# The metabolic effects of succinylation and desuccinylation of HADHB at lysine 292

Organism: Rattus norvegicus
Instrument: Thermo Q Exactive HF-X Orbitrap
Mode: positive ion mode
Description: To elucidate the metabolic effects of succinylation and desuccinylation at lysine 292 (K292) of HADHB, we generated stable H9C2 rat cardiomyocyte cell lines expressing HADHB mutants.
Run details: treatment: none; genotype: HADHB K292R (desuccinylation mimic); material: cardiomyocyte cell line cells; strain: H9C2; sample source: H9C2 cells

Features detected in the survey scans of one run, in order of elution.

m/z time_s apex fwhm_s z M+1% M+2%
572.2994 364 1.0e6 14 - - -
286.2744 365 2.3e6 8 - - -
126.0553 365 1.5e6 14 - - -
308.0907 365 1.3e6 27 - - -
89.0239 365 7.7e5 8 - - -
429.1888 366 3.3e6 8 1 27 -
379.0276 366 2.6e6 8 1 30 -
258.2061 366 1.5e6 6 - - -
251.2009 366 1.0e6 19 - - -
226.1794 366 7.7e5 10 - - -
213.1966 367 1.9e6 2 - - -
83.0664 367 1.8e6 8 - - -
268.2631 367 1.8e6 7 - - -
265.1792 367 1.3e6 6 - - -
84.0812 367 5.5e6 27 - - -
438.2985 367 8.0e5 18 - - -
328.1762 367 7.4e5 4 - - -
217.1218 368 2.8e6 4 - - -
242.2112 368 2.2e6 4 - - -
583.3250 368 1.7e6 28 - - -
123.1169 369 3.5e6 5 - - -
192.1382 369 2.2e6 9 - - -
191.1058 369 2.0e6 7 - - -
781.5494 369 1.8e6 7 - - -
498.2821 369 1.6e6 25 - - -
302.2705 369 1.6e6 5 - - -
169.1223 369 1.5e6 7 - - -
195.0649 369 1.3e6 18 - - -
611.1828 369 1.1e6 5 - - -
453.3687 369 1.1e6 3 - - -
399.7635 369 9.8e5 5 - - -
239.1641 369 9.2e5 19 - - -
115.0948 369 7.4e5 7 - - -
719.6078 369 7.2e5 3 - - -
106.0654 369 6.5e5 5 - - -
475.2383 370 4.0e6 4 1 34 -
130.1593 370 1.5e6 9 - - -
692.5152 370 1.2e6 5 - - -
344.2625 370 4.1e6 37 - - -
774.5365 370 2.6e6 8 - - -
315.1433 370 1.7e6 7 - - -
548.3019 370 1.1e6 13 - - -
146.0963 370 9.4e5 4 - - -
130.5333 370 7.5e5 8 - - -
213.1484 370 6.4e5 4 - - -
453.1886 371 3.0e6 4 - - -
432.2110 371 3.0e6 5 - - -
267.1952 371 2.1e6 11 - - -
120.9663 371 1.5e6 22 - - -
177.0550 371 1.4e6 5 - - -
793.5909 371 1.4e6 5 - - -
466.2917 371 1.4e6 13 - - -
223.0963 371 1.4e6 4 - - -
601.3360 371 1.2e6 26 - - -
284.2950 371 1.2e6 13 - - -
111.0253 371 7.3e5 6 - - -
448.2315 372 6.1e6 4 1 29 -
286.3108 372 3.8e6 8 1 21 -
263.0821 372 2.9e6 4 - - -
692.5250 372 1.8e6 8 - - -
186.9956 372 1.6e6 46 - - -
581.3111 372 1.4e6 22 - - -
254.2114 372 1.1e6 4 - - -
274.7359 372 1.1e6 11 - - -
372.2427 373 7.6e6 6 1 26 -
717.5968 373 5.0e6 13 - - -
346.3320 373 4.3e6 7 1 24 -
729.5955 373 4.2e6 10 - - -
275.1614 373 4.1e6 4 - - -
113.0602 373 4.0e6 5 - - -
369.3523 373 3.6e6 50 - - -
432.2399 373 3.5e6 5 - - -
460.2699 373 3.3e6 4 - - -
217.1591 373 3.3e6 8 - - -
275.1858 373 2.7e6 4 - - -
437.1934 373 2.3e6 2 - - -
115.0868 373 2.2e6 55 - - -
260.2379 373 2.0e6 8 - - -
196.0171 373 9.0e5 10 - - -
599.5039 373 8.3e5 15 - - -
768.5903 373 3.2e6 7 1 47 -
723.5189 373 1.9e6 13 - - -
291.1589 373 1.6e6 4 - - -
352.2906 373 1.4e6 5 - - -
335.2785 373 8.5e5 17 - - -
293.2106 373 8.4e5 11 - - -
186.0767 373 7.8e5 8 - - -
353.2985 373 7.6e5 5 - - -
81.0453 373 7.6e5 13 - - -
385.2738 374 9.1e5 11 - - -
151.0966 374 9.1e5 16 - - -
165.0912 374 6.6e5 5 - - -
341.3054 375 3.6e6 43 - - -
792.5839 375 2.8e6 11 - - -
281.1380 375 1.4e6 5 - - -
258.2795 376 4.9e6 8 1 22 -
303.1744 376 2.1e6 7 - - -
274.1837 376 1.2e6 10 - - -
484.3307 376 9.6e5 7 - - -
102.0665 376 7.6e5 3 - - -
405.3675 376 6.9e5 5 - - -
127.1117 376 1.1e6 12 - - -
171.0764 376 1.1e6 26 - - -
512.3027 376 7.7e5 5 - - -
361.2992 377 5.8e6 6 1 30 -
231.1379 377 4.3e6 5 - - -
295.2603 377 3.3e6 8 - - -
249.1490 377 2.4e6 6 - - -
252.9971 377 2.4e6 6 - - -
719.5975 377 1.5e6 8 - - -
83.0667 377 1.5e6 13 - - -
142.1226 377 1.0e6 6 - - -
249.1852 377 9.1e5 16 - - -
387.2906 377 7.9e5 7 - - -
114.0553 377 7.6e5 13 - - -
718.5307 378 5.8e6 13 - - -
251.0002 378 3.9e6 6 - - -
255.1952 378 3.6e6 7 - - -
147.0804 378 3.4e6 4 - - -
438.3529 378 2.4e6 5 - - -
153.0771 378 1.0e6 18 - - -
272.2216 378 1.0e6 3 - - -
332.9993 378 9.6e5 3 - - -
310.1125 378 6.8e5 5 - - -
237.1842 379 4.5e6 6 - - -
339.2903 379 3.5e6 35 - - -
825.6351 379 2.8e6 5 - - -
368.1109 379 2.4e6 4 - - -
212.2011 379 1.8e6 4 - - -
295.2277 379 1.5e6 11 - - -
503.2927 379 1.5e6 8 - - -
229.0112 379 1.3e6 6 - - -
239.1061 379 9.6e5 8 - - -
235.1329 379 9.1e5 3 - - -
499.2866 379 7.0e5 5 - - -
736.5198 379 1.5e6 8 - - -
309.2051 379 1.5e6 6 - - -
529.3141 379 1.1e6 19 - - -
87.1744 379 8.6e5 5 - - -
768.5789 380 4.3e6 8 - - -
453.1877 380 3.2e6 4 - - -
279.1229 380 2.9e6 6 - - -
480.3074 380 2.7e6 22 - - -
229.0861 380 2.0e6 4 - - -
550.3890 380 1.9e6 28 - - -
487.2969 380 1.6e6 17 - - -
264.2682 380 1.4e6 5 - - -
179.1067 380 1.3e6 21 - - -
732.4704 380 1.0e6 13 - - -
136.1122 380 1.0e6 21 - - -
81.0453 380 8.2e5 4 - - -
105.0703 381 6.6e6 10 - - -
448.2314 381 5.7e6 5 1 32 -
195.1378 381 2.4e6 4 - - -
219.1378 381 2.2e6 8 - - -
146.0964 381 1.9e6 8 - - -
413.1948 381 1.8e6 10 - - -
890.6803 381 1.4e6 10 - - -
120.0811 381 1.1e6 20 - - -
175.8982 381 9.6e5 10 - - -
176.1404 381 9.0e5 9 - - -
176.1483 381 8.4e5 8 - - -
313.2744 381 7.4e5 11 - - -
203.1066 382 6.7e6 6 - - -
426.2615 382 2.5e6 7 - - -
214.2532 382 1.8e6 10 - - -
387.1924 382 1.5e6 3 - - -
736.5842 382 1.2e6 12 - - -
338.1963 382 5.2e6 7 - - -
676.5491 382 3.1e6 5 - - -
272.2954 382 2.9e6 10 - - -
195.1224 382 1.3e6 22 - - -
494.3596 382 1.2e6 17 - - -
120.1020 382 1.2e6 22 - - -
117.0745 382 8.5e5 9 - - -
331.0930 383 7.3e6 5 - - -
372.3136 383 6.0e6 4 - - -
115.0544 383 4.4e6 7 - - -
492.3065 383 3.5e6 10 - - -
359.2583 383 2.8e6 7 - - -
420.3412 383 2.4e6 5 - - -
161.0596 383 2.2e6 7 - - -
276.2328 383 1.8e6 5 - - -
245.7333 383 1.5e6 6 - - -
446.2546 383 1.3e6 5 - - -
118.0653 384 7.5e6 7 - - -
299.1492 384 5.6e6 6 1 17 -
117.0702 384 3.8e6 5 - - -
103.8003 384 3.4e6 5 - - -
132.0812 384 2.8e6 6 - - -
295.1175 384 2.1e6 7 - - -
106.0655 384 2.0e6 5 - - -
294.1010 384 2.0e6 4 - - -
144.0808 384 1.9e6 5 - - -
274.1438 384 1.7e6 4 - - -
482.3607 384 1.6e6 21 - - -
104.0624 384 1.5e6 4 - - -
490.2911 384 1.5e6 7 - - -
129.0547 384 1.4e6 6 - - -
805.5562 384 1.3e6 10 - - -
